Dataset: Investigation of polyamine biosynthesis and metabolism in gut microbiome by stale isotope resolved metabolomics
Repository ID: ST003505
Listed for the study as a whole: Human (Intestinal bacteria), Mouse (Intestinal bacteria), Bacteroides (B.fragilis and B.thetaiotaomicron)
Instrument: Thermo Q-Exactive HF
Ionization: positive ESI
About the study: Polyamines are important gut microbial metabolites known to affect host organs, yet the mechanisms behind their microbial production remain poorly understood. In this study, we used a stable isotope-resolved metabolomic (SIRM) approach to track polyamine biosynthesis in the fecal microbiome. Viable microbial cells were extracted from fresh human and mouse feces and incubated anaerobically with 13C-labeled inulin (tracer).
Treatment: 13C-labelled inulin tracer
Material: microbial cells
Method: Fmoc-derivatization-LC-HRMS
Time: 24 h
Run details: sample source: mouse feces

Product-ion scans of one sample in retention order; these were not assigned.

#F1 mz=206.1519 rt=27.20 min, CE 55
76.4818;92
85.6290;82
126.8263;100

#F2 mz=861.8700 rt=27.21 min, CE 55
126.0551;100
249.7371;85
273.3111;86
286.7146;85
364.8516;85
424.6717;89
669.1719;92
702.3444;96

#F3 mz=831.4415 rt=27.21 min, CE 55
101.0985;80
128.0811;99
252.8158;83
407.7928;89
629.5341;83
691.7877;96
806.1183;100
826.0579;95

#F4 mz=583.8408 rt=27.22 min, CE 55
77.0236;67
164.0998;65
165.9400;76
183.8886;77
224.8314;100
321.7520;87
339.3079;84
412.0297;76

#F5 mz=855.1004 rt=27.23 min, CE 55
176.8189;89
228.8480;100
420.8334;92
583.1852;81
623.0303;91

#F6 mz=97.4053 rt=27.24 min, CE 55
51.8574;77
60.2209;69
61.6880;100
71.9678;89
89.4427;82

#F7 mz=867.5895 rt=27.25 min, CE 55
101.8716;97
137.8327;100
194.2336;95
630.6788;99

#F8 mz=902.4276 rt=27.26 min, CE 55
116.1546;100
214.0187;92
249.7711;93
265.7895;92

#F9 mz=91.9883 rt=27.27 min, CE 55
50.8332;74
62.0709;74
76.5591;77
82.9484;100

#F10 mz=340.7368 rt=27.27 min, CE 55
73.2892;77
73.4406;81
79.1350;88
102.3178;89
108.0502;90
120.7871;100
173.9445;87
326.3284;92

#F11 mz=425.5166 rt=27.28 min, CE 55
51.3188;64
52.7161;90
56.2050;100
75.4279;84
146.7250;78
152.6377;97
183.7566;94
310.8965;80

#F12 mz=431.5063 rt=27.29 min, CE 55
52.5092;76
53.7497;80
53.9530;88
105.3963;100
125.6880;87
295.8751;92

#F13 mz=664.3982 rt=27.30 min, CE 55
346.1236;87
408.1599;100
426.8796;83
465.9470;96

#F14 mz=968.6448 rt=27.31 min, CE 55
69.6970;83
160.5847;90
544.4448;100

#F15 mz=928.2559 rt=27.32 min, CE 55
91.9544;81
193.0017;90
197.0997;89
205.7816;82
405.2613;100
725.7746;91

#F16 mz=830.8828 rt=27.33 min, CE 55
107.8533;73
113.9442;79
116.9805;72
120.0019;70
121.8664;71
204.8306;71
214.0386;79
221.1347;71
314.1495;76
464.6527;73
467.5501;86
526.5831;80
678.0871;100

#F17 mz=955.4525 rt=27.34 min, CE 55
77.5943;85
103.5748;87
118.2169;78
121.1554;100
178.6120;97
182.0466;98
383.4456;88

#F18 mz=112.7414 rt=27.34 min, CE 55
55.6467;80
88.8735;85
91.1398;100
94.7059;83

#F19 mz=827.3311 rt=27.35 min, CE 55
77.0225;75
93.0964;86
199.9490;84
229.1531;81
311.2888;100
432.0722;72
473.9569;79
624.5933;84

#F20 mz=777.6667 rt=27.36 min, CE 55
165.1167;85
219.0076;80
323.7995;76
346.9633;84
479.3258;78
481.9927;100

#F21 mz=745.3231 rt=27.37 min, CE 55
52.9531;59
83.6657;65
508.5123;100

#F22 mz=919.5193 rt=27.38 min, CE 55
124.0497;100
193.0065;95
206.0661;82
499.6669;94
637.5266;94
883.2134;89
894.2553;100

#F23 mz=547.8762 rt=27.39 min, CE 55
56.3887;78
100.2134;100
122.3538;86
209.0779;83
349.9437;87
407.1078;89

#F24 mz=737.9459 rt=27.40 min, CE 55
61.9778;64
113.0728;83
510.8213;100
733.6627;97

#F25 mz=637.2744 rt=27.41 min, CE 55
61.7917;80
99.7983;100

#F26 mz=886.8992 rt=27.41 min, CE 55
261.2063;98
330.0285;78
508.5076;86
867.4532;100

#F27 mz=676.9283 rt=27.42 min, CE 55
61.7292;66
72.1691;78
90.6595;78
93.5552;80
120.1735;73
124.6679;82
127.5885;75
192.4713;86
436.7665;100

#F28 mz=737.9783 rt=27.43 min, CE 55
90.0686;70
92.1052;76
124.0217;73
225.9259;84
277.9651;90
350.9189;81
537.4482;100

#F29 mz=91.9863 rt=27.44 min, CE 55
54.4415;92
71.1417;100

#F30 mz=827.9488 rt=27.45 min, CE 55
64.8459;66
72.8663;74
132.5542;87
143.3555;87
191.4326;100
253.5379;78
282.0820;90
488.4402;92

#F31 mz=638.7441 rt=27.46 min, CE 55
64.1021;90
68.6747;99
71.0992;85
84.8450;86
228.7450;92
258.6460;95
260.2952;100

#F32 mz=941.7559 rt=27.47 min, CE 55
74.9603;90
83.8922;83
129.9330;75
136.1619;100
203.9419;81
267.9063;91
326.3516;74
353.3505;83
384.2034;90
517.5630;90

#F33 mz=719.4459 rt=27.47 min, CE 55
56.0817;64
361.7146;95
489.1184;81
520.7363;89
662.7062;100

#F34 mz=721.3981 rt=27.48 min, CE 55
107.9711;87
197.7966;81
251.1647;79
281.7314;100
359.0784;91
380.8596;80

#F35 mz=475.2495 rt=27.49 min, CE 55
56.9229;97
57.0562;70
83.9786;77
95.8717;84
173.2263;95
266.3117;98
283.1329;95
291.3373;100

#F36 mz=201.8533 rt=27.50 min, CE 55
54.1958;73
61.0946;75
65.4563;72
66.0649;100
80.5085;95
103.9569;87
186.8768;86

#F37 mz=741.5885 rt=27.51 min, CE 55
93.0991;85
253.9226;95
341.1820;91
524.7059;97
729.3843;100

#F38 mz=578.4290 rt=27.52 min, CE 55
51.5339;83
52.2698;77
52.9508;87
53.7618;85
70.8977;100
85.6195;93
97.5604;84
115.3446;97
194.6369;97
303.1511;94
347.5346;91

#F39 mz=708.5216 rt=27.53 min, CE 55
60.4022;63
67.6688;69
77.4144;69
104.2256;75
136.7788;77
138.4200;90
139.2799;100
367.1824;81
537.4519;96

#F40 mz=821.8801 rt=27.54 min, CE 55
60.6289;79
83.2744;80
97.8203;86
100.1716;87
143.6442;84
157.5394;86
331.1952;100
461.6181;95
